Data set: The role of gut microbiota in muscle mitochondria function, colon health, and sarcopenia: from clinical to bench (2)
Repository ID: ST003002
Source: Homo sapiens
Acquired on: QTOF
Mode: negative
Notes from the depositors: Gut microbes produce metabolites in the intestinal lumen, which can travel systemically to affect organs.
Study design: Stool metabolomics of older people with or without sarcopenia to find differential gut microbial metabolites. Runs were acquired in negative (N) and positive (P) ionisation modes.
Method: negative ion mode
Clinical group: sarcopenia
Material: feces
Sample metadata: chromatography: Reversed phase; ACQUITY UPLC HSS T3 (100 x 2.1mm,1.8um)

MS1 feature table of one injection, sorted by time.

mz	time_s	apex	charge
457.182	252	5.5e2	-
359.207	252	5.0e2	-
445.080	252	4.2e2	-
473.974	252	3.9e2	-
381.202	252	6.7e2	-
299.129	252	6.1e2	-
257.138	252	2.5e2	-
337.121	253	5.2e2	-
245.139	253	3.7e2	-
220.846	253	3.5e2	-
192.958	253	4.8e2	-
477.215	253	3.1e2	-
173.013	253	2.7e2	-
363.180	254	1.3e3	-
319.191	254	4.5e2	-
303.135	254	4.0e2	-
387.108	254	1.2e3	1
343.118	254	5.7e2	-
329.102	255	1.1e3	-
489.211	255	1.0e3	-
491.226	255	4.4e2	-
195.933	255	3.9e2	-
554.223	255	3.5e2	-
287.150	255	4.4e2	-
307.166	256	1.1e3	-
209.949	256	8.2e2	-
249.079	256	5.6e2	-
273.134	256	5.1e2	-
168.887	256	5.0e2	-
262.024	256	4.8e2	-
223.100	256	3.5e2	-
482.285	256	3.4e2	-
258.819	256	2.7e2	-
157.087	256	1.3e3	-
259.049	256	6.7e2	-
475.965	256	4.8e2	-
271.192	256	4.8e2	-
199.097	256	4.2e2	-
183.064	256	4.2e2	-
413.091	256	3.1e2	-
